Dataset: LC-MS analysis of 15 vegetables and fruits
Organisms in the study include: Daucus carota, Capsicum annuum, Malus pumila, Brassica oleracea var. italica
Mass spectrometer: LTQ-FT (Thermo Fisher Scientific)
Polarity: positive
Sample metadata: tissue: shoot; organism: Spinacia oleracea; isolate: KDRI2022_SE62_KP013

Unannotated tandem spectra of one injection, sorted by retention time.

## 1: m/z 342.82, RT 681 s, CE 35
> 212.77	11
> 214.79	34
> 216.96	4
> 258.70	14
> 296.78	15
> 312.78	3
> 314.86	3
> 324.08	100
> 325.06	4

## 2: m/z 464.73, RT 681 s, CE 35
> 380.66	16
> 418.63	100

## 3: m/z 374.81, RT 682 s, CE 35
> 212.85	3
> 288.86	4
> 290.78	100
> 328.81	5
> 356.86	3

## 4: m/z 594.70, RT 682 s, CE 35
> 368.82	3
> 508.59	17
> 509.68	8
> 510.68	100
> 520.64	28
> 526.83	4
> 552.63	5
> 571.64	16
> 575.94	3
> 594.83	4

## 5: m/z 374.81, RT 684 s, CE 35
> 288.87	8
> 290.68	100
> 328.74	2

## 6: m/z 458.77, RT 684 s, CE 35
> 206.79	14
> 290.73	100
> 372.73	4
> 374.66	44
> 412.65	5

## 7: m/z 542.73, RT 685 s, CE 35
> 290.73	12
> 372.80	4
> 374.15	3
> 374.77	14
> 456.58	4
> 457.97	12
> 458.58	100
> 495.84	4

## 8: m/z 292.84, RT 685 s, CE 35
> 206.86	35
> 208.81	100

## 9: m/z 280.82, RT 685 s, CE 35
> 112.80	100
> 122.81	3
> 196.74	87
> 204.85	23
> 206.74	19
> 212.86	12

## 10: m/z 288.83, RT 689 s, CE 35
> 204.76	100

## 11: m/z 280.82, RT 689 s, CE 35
> 112.69	100
> 122.77	3
> 196.81	85
> 204.77	82
> 206.84	50
> 212.86	2

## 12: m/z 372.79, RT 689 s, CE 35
> 204.80	7
> 206.77	9
> 288.79	100

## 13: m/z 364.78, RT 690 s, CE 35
> 278.81	10
> 280.79	100

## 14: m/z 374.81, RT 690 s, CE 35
> 204.88	12
> 206.78	5
> 288.80	17
> 290.76	100
> 357.93	2

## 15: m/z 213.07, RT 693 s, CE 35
> 195.05	20
> 195.96	100

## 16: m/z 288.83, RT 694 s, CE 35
> 204.74	100

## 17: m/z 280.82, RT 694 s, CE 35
> 112.71	67
> 196.71	54
> 204.78	100
> 206.77	56

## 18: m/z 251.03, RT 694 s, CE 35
> 118.73	21
> 190.89	100
> 208.95	49
> 232.78	6
> 234.00	9

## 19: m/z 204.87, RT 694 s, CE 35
> 94.76	13
> 160.78	100

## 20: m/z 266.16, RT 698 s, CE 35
> 84.78	15
> 86.83	10
> 96.91	11
> 98.83	29
> 100.89	13
> 103.89	100
> 126.92	27
> 140.92	10
> 170.97	14
> 188.97	12

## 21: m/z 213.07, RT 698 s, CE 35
> 195.06	20
> 195.94	100

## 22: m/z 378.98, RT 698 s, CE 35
> 204.85	3
> 208.88	100
> 250.98	5

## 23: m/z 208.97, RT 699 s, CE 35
> 190.83	59
> 191.87	100

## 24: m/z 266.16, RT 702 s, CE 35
> 84.79	14
> 96.83	10
> 98.93	31
> 100.85	13
> 103.91	100
> 126.88	28
> 141.00	9
> 152.88	9
> 171.02	16
> 188.96	14

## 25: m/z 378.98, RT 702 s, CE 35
> 208.91	100
> 251.03	3

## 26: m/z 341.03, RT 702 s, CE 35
> 166.85	3
> 196.03	2
> 206.85	5
> 208.97	70
> 212.90	100
> 251.01	41
> 322.96	5
> 324.02	8

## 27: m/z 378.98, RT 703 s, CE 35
> 208.88	39
> 209.96	11
> 247.85	100

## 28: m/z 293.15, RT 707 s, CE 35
> 129.97	7
> 146.93	100
> 275.11	7

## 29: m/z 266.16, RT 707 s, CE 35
> 84.87	16
> 86.92	10
> 96.87	12
> 98.92	29
> 100.88	15
> 103.93	100
> 126.84	29
> 152.94	10
> 170.96	21
> 188.92	10

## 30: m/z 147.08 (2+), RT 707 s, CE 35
> 100.93	2
> 129.86	100
